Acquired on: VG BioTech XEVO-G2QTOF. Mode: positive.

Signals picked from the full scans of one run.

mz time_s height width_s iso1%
407.260 681 3.2e2 1 -
259.170 681 6.7e2 4 -
85.076 681 6.0e2 1 -
280.098 681 3.3e2 1 -
407.297 682 9.0e2 2 -
362.246 682 3.9e2 1 -
600.400 682 6.1e2 1 -
144.978 682 4.1e2 1 -
600.432 682 5.6e2 1 -
621.268 682 3.7e2 0 -
662.410 682 4.7e2 1 -
102.127 683 6.8e2 3 -
593.280 683 5.2e2 1 -
382.241 683 3.2e2 0 -
382.247 683 3.8e2 2 -
422.304 683 3.5e2 1 -
341.209 683 3.3e2 1 -
616.407 683 8.8e2 3 -
400.192 683 6.0e2 1 -
299.697 684 4.0e2 1 -
85.079 684 3.8e2 1 -
451.282 684 9.0e2 2 -
163.111 684 4.6e2 2 -
689.405 684 4.3e2 1 54
341.218 684 3.2e2 1 -
338.349 684 5.9e2 1 -
633.417 684 3.4e2 1 -
315.198 684 6.2e2 1 -
171.149 684 4.4e2 1 -
299.203 684 5.5e2 1 -
663.423 684 4.6e2 1 -
583.413 684 4.0e2 1 -
467.270 684 3.6e2 1 -
316.201 684 3.3e2 1 -
361.243 684 6.0e2 1 -
259.171 684 5.2e2 4 -
617.417 684 4.8e2 3 -
196.065 685 3.3e2 1 -
407.258 685 4.6e2 1 -
480.284 685 5.2e2 3 -
338.344 685 4.6e2 1 -
144.984 685 7.2e2 2 -
407.297 685 6.8e2 3 -
471.304 685 5.3e2 3 -
478.410 685 4.9e2 2 -
677.402 685 3.4e2 3 -
283.262 685 3.2e2 1 -
427.283 685 4.1e2 2 -
88.075 687 3.9e2 2 -
400.186 687 3.4e2 3 -
102.128 687 8.6e2 3 -
146.980 687 4.9e2 8 -
669.477 687 4.4e2 3 -
190.959 687 8.1e2 1 -
400.196 687 5.6e2 2 -
583.427 687 5.2e2 1 -
614.424 687 3.1e2 1 -
583.407 688 7.7e2 0 -
361.238 688 6.2e2 1 -
624.274 688 3.6e2 1 -
613.423 688 5.5e2 2 -
381.248 688 4.4e2 1 -
274.139 688 3.6e2 0 -
615.415 688 3.8e2 1 -
584.407 688 3.5e2 1 -
279.098 688 7.6e2 0 -
1216.603 688 8.8e2 1 -
661.411 688 6.3e2 2 -
671.272 688 5.7e2 0 37
693.222 688 4.6e2 1 -
274.639 689 3.7e2 2 -
673.292 689 3.5e2 1 37
1254.526 689 8.8e2 1 -
149.934 689 6.0e2 1 -
1435.440 689 3.3e2 1 -
673.271 689 3.8e2 1 -
653.267 689 3.6e2 1 -
693.233 689 4.4e2 2 -
1229.566 689 3.7e2 1 -
671.261 689 5.2e2 1 -
694.288 689 4.7e2 1 -
1436.417 689 4.0e2 1 -
299.202 689 4.0e2 0 -
1229.590 689 3.4e2 2 -
611.291 689 4.7e2 1 -
1245.564 689 3.4e2 2 -
1262.599 689 3.2e2 0 -
237.118 689 5.4e2 2 -
637.261 689 7.9e2 2 -
1212.599 689 6.3e2 1 -
671.287 689 5.6e2 1 -
657.270 689 4.8e2 1 -
1261.562 689 4.6e2 2 -
654.269 689 3.8e2 0 -
624.287 690 7.2e2 2 -
694.280 690 4.3e2 0 50
657.284 690 6.0e2 1 -
237.621 690 4.2e2 1 -
661.403 690 5.0e2 1 -
1254.565 690 4.5e2 1 -
1254.501 690 3.3e2 1 58
629.278 690 5.3e2 4 47
1230.583 690 3.2e2 2 -
88.076 690 4.4e2 1 -
259.171 691 3.6e2 1 -
639.271 691 6.2e2 1 -
311.310 691 8.6e2 1 -
285.301 691 3.5e2 1 -
102.132 691 3.5e2 1 -
648.249 691 3.7e2 2 -
400.193 691 3.6e2 1 -
338.339 691 3.2e2 1 -
407.297 691 6.8e2 2 -
285.296 692 3.7e2 1 -
293.287 692 3.3e2 1 -
466.407 692 3.3e2 0 -
599.405 692 4.4e2 1 -
646.262 692 8.1e2 1 -
600.411 692 3.6e2 1 -
101.071 692 4.3e2 2 -
146.982 692 3.1e2 1 -
259.168 693 5.6e2 1 -
609.288 693 6.8e2 1 -
171.151 693 3.5e2 2 -
336.324 693 5.8e2 1 -
599.417 694 3.9e2 2 -
625.452 694 6.4e2 1 -
646.252 694 3.9e2 2 36
400.191 695 5.1e2 3 -
170.095 695 3.8e2 3 -
401.192 695 5.1e2 1 19
626.443 695 3.5e2 1 -
632.544 695 4.5e2 4 -
171.148 695 4.2e2 2 -
626.452 695 3.6e2 3 -
625.434 696 5.5e2 2 -
101.071 696 4.0e2 2 -
407.294 696 5.4e2 1 -
392.288 697 3.8e2 1 -
362.243 697 3.2e2 1 -
149.023 697 7.5e2 1 -
167.034 697 5.5e2 2 -
338.343 698 4.1e2 1 -
401.195 698 3.8e2 1 -
645.241 698 3.5e2 1 -
608.298 698 8.0e2 1 -
941.601 698 3.2e2 1 -
407.300 698 8.4e2 1 -
941.623 698 8.3e2 2 46
430.241 698 3.8e2 2 -
259.170 699 5.0e2 7 -
645.245 699 4.3e2 1 -
854.555 699 3.8e2 1 -
898.610 699 7.0e2 1 -
876.663 699 4.1e2 1 -
854.575 699 7.1e2 1 -
899.609 699 3.2e2 1 -
941.649 700 3.5e2 1 -
400.197 700 7.3e2 2 -
259.164 700 3.9e2 1 -
401.193 700 3.3e2 2 -
810.524 700 3.9e2 1 -
196.063 700 3.8e2 2 -
788.613 700 3.4e2 2 -
898.578 700 7.0e2 1 66
860.675 700 3.5e2 1 70
811.554 701 4.3e2 1 -
400.189 701 4.1e2 1 -
236.958 701 3.4e2 0 -
854.577 701 7.1e2 1 -
810.544 701 6.0e2 3 -
581.414 701 3.9e2 3 -
361.234 701 9.3e2 2 -
581.428 702 4.0e2 1 -
759.433 702 5.8e2 1 65
259.168 702 4.4e2 1 -
767.512 702 3.9e2 1 -
685.201 702 3.5e2 3 56
712.237 702 3.4e2 2 -
677.457 702 6.0e2 1 -
832.643 702 4.3e2 2 -
190.960 702 8.2e2 2 -
770.482 702 4.4e2 0 -
788.604 702 4.3e2 2 -
407.298 702 5.4e2 3 -
726.480 702 5.1e2 1 -
744.585 702 4.9e2 3 -
853.544 702 4.7e2 1 -
720.363 702 3.7e2 1 -
809.530 702 6.1e2 3 -
720.382 702 8.6e2 1 47
788.445 702 5.2e2 1 -
633.434 702 4.1e2 1 -
876.667 702 3.8e2 1 -
101.071 702 3.6e2 1 -
800.489 702 3.6e2 2 -
679.351 703 8.9e2 1 -
848.571 703 5.4e2 1 -
568.443 703 4.4e2 1 -
699.452 703 3.5e2 1 -
